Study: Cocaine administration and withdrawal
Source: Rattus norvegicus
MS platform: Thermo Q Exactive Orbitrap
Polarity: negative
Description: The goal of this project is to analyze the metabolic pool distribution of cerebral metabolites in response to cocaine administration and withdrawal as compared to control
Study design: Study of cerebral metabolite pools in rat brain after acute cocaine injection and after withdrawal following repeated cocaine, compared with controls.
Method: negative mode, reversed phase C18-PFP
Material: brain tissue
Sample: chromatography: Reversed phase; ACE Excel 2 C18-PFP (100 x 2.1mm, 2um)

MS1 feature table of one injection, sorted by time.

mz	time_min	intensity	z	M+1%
520.3	5.18	7.3e3	-	-
219.3	5.18	7.0e3	-	-
604.1	5.18	7.0e3	-	-
532.2	5.18	6.4e3	-	-
727.3	5.18	6.1e3	-	-
376.3	5.18	6.1e3	-	-
714.8	5.18	6.0e3	-	-
731.5	5.18	5.8e3	-	-
263.2	5.18	4.1e4	-	-
821.1	5.18	3.3e4	-	-
999.6	5.18	3.1e4	-	-
780.1	5.18	2.6e4	-	-
926.5	5.18	1.8e4	-	-
415.2	5.18	1.5e4	-	-
902.6	5.18	1.2e4	-	-
738.6	5.18	1.1e4	-	-
93.0	5.18	1.1e4	-	-
804.3	5.18	1.0e4	-	-
870.4	5.18	9.6e3	-	-
324.3	5.18	9.3e3	-	-
163.1	5.18	8.7e3	-	-
650.4	5.18	7.0e3	-	-
291.3	5.19	2.7e4	-	-
385.3	5.19	2.2e4	-	-
417.2	5.19	1.8e4	-	-
235.3	5.19	1.7e4	-	-
947.8	5.19	1.3e4	-	-
812.1	5.19	1.1e4	-	-
315.2	5.19	1.1e4	-	-
292.3	5.19	9.7e3	-	-
879.7	5.19	7.2e3	-	-
821.7	5.19	6.6e3	-	-
655.5	5.19	6.4e3	-	-
845.7	5.20	2.0e4	-	-
434.5	5.20	1.3e4	-	-
410.3	5.20	1.1e4	-	-
905.4	5.20	1.0e4	-	-
866.3	5.20	9.1e3	-	-
412.5	5.20	6.6e3	-	-
428.9	5.20	6.6e3	-	-
884.0	5.20	6.4e3	-	-
377.3	5.20	6.2e3	-	-
387.1	5.20	2.9e4	-	-
869.8	5.20	2.0e4	-	-
433.4	5.20	1.9e4	-	-
530.4	5.20	1.9e4	1	27
320.2	5.20	1.5e4	-	-
388.3	5.20	1.3e4	-	-
637.2	5.20	1.3e4	-	-
831.2	5.20	1.1e4	-	-
891.0	5.20	1.0e4	-	-
565.3	5.20	1.0e4	-	-
832.3	5.20	9.7e3	-	-
642.8	5.20	5.9e3	-	-
397.2	5.21	4.8e4	-	-
287.1	5.21	2.6e4	1	29
277.2	5.21	2.4e4	-	-
541.3	5.21	2.0e4	-	-
563.0	5.21	1.6e4	-	-
513.5	5.21	1.4e4	-	-
800.1	5.21	1.4e4	-	-
395.2	5.21	1.3e4	-	-
466.3	5.21	9.1e3	-	-
456.4	5.21	8.1e3	-	-
195.2	5.21	6.1e3	-	-
528.4	5.21	5.8e3	-	-
243.3	5.21	4.3e4	-	-
858.1	5.21	2.3e4	-	-
458.4	5.21	2.2e4	-	-
306.2	5.21	2.1e4	-	-
371.2	5.21	1.9e4	-	-
436.4	5.21	1.2e4	-	-
197.1	5.21	1.1e4	-	-
807.3	5.21	9.2e3	-	-
820.6	5.21	8.8e3	-	-
348.2	5.21	6.9e3	-	-
457.4	5.22	4.2e4	-	-
365.4	5.22	3.1e4	-	-
685.3	5.22	3.0e4	1	47
461.3	5.22	2.8e4	-	-
817.2	5.22	2.4e4	-	-
822.9	5.22	1.4e4	-	-
328.3	5.22	1.1e4	-	-
722.3	5.22	1.0e4	-	-
885.7	5.22	9.8e3	-	-
693.9	5.22	7.2e3	-	-
965.7	5.22	7.1e3	-	-
516.2	5.23	4.2e4	-	-
238.3	5.23	3.6e4	-	-
381.1	5.23	2.0e4	-	-
453.3	5.23	1.9e4	-	-
801.2	5.23	1.7e4	-	-
334.5	5.23	1.7e4	-	-
363.2	5.23	1.6e4	-	-
361.4	5.23	1.5e4	-	-
480.4	5.23	1.3e4	-	-
485.2	5.23	1.1e4	-	-
460.4	5.23	1.1e4	-	-
836.2	5.23	1.0e4	-	-
377.0	5.23	9.6e3	-	-
521.5	5.23	9.4e3	-	-
732.9	5.23	8.6e3	-	-
347.1	5.24	4.1e4	-	-
837.0	5.24	3.9e4	-	-
545.1	5.24	3.6e4	-	-
581.2	5.24	3.2e4	-	-
739.4	5.24	3.0e4	-	-
849.3	5.24	3.0e4	-	-
509.3	5.24	2.5e4	-	-
517.3	5.24	2.5e4	-	-
869.1	5.24	2.4e4	-	-
455.5	5.24	2.3e4	-	-
486.5	5.24	2.0e4	-	-
256.4	5.24	2.0e4	-	-
472.4	5.24	2.0e4	-	-
787.0	5.24	2.0e4	-	-
848.5	5.24	1.9e4	-	-
231.2	5.24	1.5e4	-	-
337.3	5.24	1.4e4	-	-
205.3	5.24	1.4e4	-	-
721.7	5.24	1.4e4	1	34
361.8	5.24	1.3e4	-	-
430.2	5.24	1.3e4	-	-
418.2	5.24	1.3e4	-	-
349.1	5.24	1.2e4	-	-
658.4	5.24	1.1e4	-	-
137.2	5.24	1.1e4	-	-
773.8	5.24	1.1e4	-	-
826.5	5.24	1.0e4	1	54
435.3	5.24	4.0e4	-	-
549.4	5.24	3.9e4	-	-
738.5	5.24	3.9e4	-	-
751.6	5.24	2.1e4	-	-
760.8	5.24	1.8e4	-	-
303.6	5.24	1.8e4	-	-
184.1	5.24	1.7e4	-	-
645.2	5.24	1.3e4	-	-
229.1	5.24	1.2e4	-	-
863.5	5.24	1.1e4	-	-
629.2	5.24	1.0e4	-	-
584.3	5.24	9.7e3	-	-
949.4	5.24	9.5e3	-	-
789.5	5.24	9.3e3	-	-
735.2	5.24	7.2e3	-	-
713.7	5.24	7.2e3	-	-
749.5	5.25	4.6e4	1	24
321.3	5.25	3.6e4	-	-
317.3	5.25	3.5e4	-	-
716.6	5.25	2.9e4	-	-
340.4	5.25	2.6e4	-	-
698.6	5.25	2.3e4	-	-
566.2	5.25	2.0e4	-	-
995.6	5.25	1.9e4	-	-
615.4	5.25	1.8e4	-	-
745.3	5.25	1.6e4	-	-
657.5	5.25	1.3e4	-	-
669.7	5.25	1.3e4	-	-
386.2	5.25	1.3e4	-	-
487.8	5.25	1.3e4	-	-
375.3	5.25	1.3e4	-	-
129.0	5.25	8.2e3	-	-
536.7	5.26	5.2e4	-	-
816.2	5.26	3.7e4	-	-
488.6	5.26	3.4e4	-	-
387.2	5.26	1.6e4	-	-
654.2	5.26	1.2e4	-	-
555.3	5.26	1.1e4	-	-
660.8	5.26	1.1e4	-	-
526.1	5.26	5.4e4	-	-
739.5	5.26	3.9e4	1	53
567.4	5.26	3.7e4	-	-
359.2	5.26	3.2e4	1	36
574.8	5.26	2.0e4	-	-
396.6	5.26	1.8e4	-	-
759.6	5.26	1.5e4	-	-
804.3	5.26	1.3e4	-	-
881.1	5.26	1.1e4	-	-
634.5	5.27	3.8e4	-	-
682.2	5.27	3.6e4	-	-
383.1	5.27	2.9e4	-	-
91.1	5.27	2.7e4	-	-
385.3	5.27	2.7e4	-	-
721.3	5.27	2.5e4	-	-
845.2	5.27	2.3e4	-	-
829.9	5.27	1.5e4	-	-
242.3	5.27	1.2e4	-	-
424.3	5.27	8.7e3	-	-
85.0	5.27	6.7e3	-	-
346.4	5.28	4.0e4	-	-
388.7	5.28	3.5e4	-	-
425.3	5.28	2.2e4	-	-
423.4	5.28	1.4e4	-	-
697.2	5.28	9.9e3	-	-
284.2	5.28	4.5e4	-	-
333.3	5.28	4.0e4	1	31
401.2	5.28	3.8e4	-	-
941.5	5.28	3.7e4	-	-
373.1	5.28	2.5e4	-	-
351.3	5.28	2.5e4	-	-
447.3	5.28	2.4e4	-	-
